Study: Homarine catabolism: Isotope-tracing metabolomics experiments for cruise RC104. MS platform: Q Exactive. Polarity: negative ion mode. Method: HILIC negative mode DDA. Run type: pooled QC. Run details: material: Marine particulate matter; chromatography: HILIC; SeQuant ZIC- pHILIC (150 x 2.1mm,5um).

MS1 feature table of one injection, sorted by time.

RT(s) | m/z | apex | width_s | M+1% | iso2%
1101 | 235.121 | 1.7e4 | 69 | - | -
1101 | 193.072 | 1.6e4 | 9 | - | -
1101 | 183.067 | 1.5e4 | 25 | - | -
1101 | 118.003 | 1.5e4 | 42 | - | -
1101 | 264.412 | 1.4e4 | 64 | - | -
1101 | 147.055 | 1.3e4 | 10 | - | -
1101 | 256.890 | 1.2e4 | 38 | - | -
1103 | 157.051 | 7.4e4 | 65 | - | -
1103 | 162.066 | 6.0e4 | 38 | - | -
1103 | 61.017 | 5.8e4 | 8 | - | -
1103 | 121.028 | 2.6e4 | 9 | - | -
1103 | 174.066 | 2.2e4 | 19 | - | -
1103 | 261.913 | 1.7e4 | 53 | - | -
1103 | 225.089 | 1.7e4 | 13 | - | -
1103 | 300.924 | 1.7e4 | 43 | - | -
1103 | 179.056 | 1.6e4 | 15 | - | -
1103 | 274.944 | 1.6e4 | 61 | - | -
1103 | 147.030 | 1.3e4 | 43 | - | -
1103 | 176.057 | 1.3e4 | 12 | - | -
1103 | 199.937 | 1.3e4 | 25 | - | -
1104 | 212.018 | 3.6e4 | 48 | - | -
1104 | 211.911 | 3.4e4 | 13 | - | -
1104 | 228.088 | 1.3e4 | 17 | - | -
1104 | 212.123 | 1.3e4 | 9 | - | -
1104 | 146.054 | 1.3e4 | 66 | - | -
1104 | 122.966 | 1.3e4 | 39 | - | -
1106 | 248.965 | 1.7e4 | 161 | - | -
1107 | 212.236 | 4.5e4 | 8 | - | -
1107 | 275.409 | 1.3e4 | 12 | - | -
1107 | 125.899 | 1.3e4 | 21 | - | -
1108 | 136.978 | 1.6e4 | 30 | - | -
1109 | 61.002 | 1.5e4 | 18 | - | -
1109 | 222.914 | 1.3e4 | 9 | - | -
1110 | 61.998 | 2.5e4 | 21 | - | -
1110 | 212.026 | 1.8e4 | 15 | - | -
1112 | 131.035 | 9.0e4 | 10 | - | -
1112 | 150.958 | 5.0e4 | 216 | - | -
1112 | 65.997 | 4.2e4 | 22 | - | -
1112 | 162.077 | 1.7e4 | 4 | - | -
1112 | 212.123 | 1.6e4 | 8 | - | -
1112 | 148.062 | 1.3e4 | 17 | - | -
1113 | 94.963 | 5.3e4 | 229 | - | -
1113 | 254.912 | 1.8e4 | 34 | - | -
1113 | 203.093 | 1.7e4 | 54 | - | -
1113 | 143.035 | 1.6e4 | 19 | - | -
1113 | 244.925 | 1.3e4 | 18 | - | -
1113 | 149.035 | 1.3e4 | 35 | - | -
1113 | 166.951 | 1.2e4 | 9 | - | -
1115 | 112.039 | 2.2e4 | 35 | - | -
1115 | 266.920 | 1.6e4 | 17 | - | -
1115 | 194.969 | 1.5e4 | 23 | - | -
1115 | 237.124 | 1.5e4 | 64 | - | -
1115 | 122.966 | 1.3e4 | 15 | - | -
1116 | 164.938 | 3.5e4 | 123 | - | -
1117 | 111.019 | 4.5e4 | 32 | - | -
1117 | 210.059 | 4.4e4 | 58 | - | -
1117 | 220.916 | 1.8e4 | 14 | - | -
1117 | 257.947 | 1.8e4 | 119 | - | -
1117 | 314.881 | 1.8e4 | 105 | - | -
1117 | 176.082 | 1.5e4 | 68 | - | -
1117 | 210.077 | 1.4e4 | 22 | - | -
1117 | 324.882 | 1.3e4 | 8 | - | -
1118 | 131.035 | 9.5e4 | 10 | - | -
1118 | 61.017 | 8.3e4 | 21 | - | -
1118 | 264.910 | 1.8e4 | 28 | - | -
1118 | 295.887 | 1.4e4 | 10 | - | -
1120 | 211.279 | 5.2e4 | 18 | - | -
1121 | 145.097 | 1.7e4 | 32 | - | -
1121 | 229.915 | 1.7e4 | 14 | - | -
1121 | 200.953 | 1.6e4 | 47 | - | -
1121 | 125.899 | 1.4e4 | 30 | - | -
1122 | 212.123 | 1.6e4 | 20 | - | -
1122 | 61.003 | 1.3e4 | 20 | - | -
1123 | 165.077 | 3.2e4 | 9 | - | -
1123 | 158.071 | 1.7e4 | 52 | - | -
1123 | 135.038 | 1.6e4 | 13 | - | -
1123 | 162.077 | 1.2e4 | 27 | - | -
1125 | 208.949 | 3.5e4 | 10 | - | -
1125 | 125.071 | 1.7e4 | 12 | - | -
1125 | 174.066 | 1.4e4 | 7 | - | -
1125 | 99.055 | 1.3e4 | 35 | - | -
1125 | 135.019 | 1.3e4 | 18 | - | -
1126 | 61.115 | 6.8e4 | 7 | - | -
1126 | 152.982 | 2.6e4 | 58 | - | -
1126 | 96.983 | 1.2e4 | 17 | - | -
1126 | 169.051 | 1.2e4 | 13 | - | -
1127 | 211.912 | 3.3e4 | 9 | - | -
1127 | 61.002 | 2.0e4 | 41 | - | -
1127 | 155.045 | 1.5e4 | 16 | - | -
1127 | 224.927 | 1.3e4 | 11 | - | -
1127 | 206.162 | 1.3e4 | 37 | - | -
1129 | 232.924 | 1.6e4 | 39 | - | -
1130 | 61.026 | 1.6e4 | 18 | - | -
1131 | 230.954 | 1.3e4 | 39 | - | -
1133 | 212.018 | 3.6e4 | 21 | - | -
1133 | 166.951 | 1.3e4 | 10 | - | -
1133 | 272.900 | 1.2e4 | 18 | - | -
1134 | 102.055 | 5.0e4 | 86 | - | -
1134 | 212.876 | 2.0e4 | 19 | - | -
1134 | 270.065 | 1.9e4 | 86 | - | -
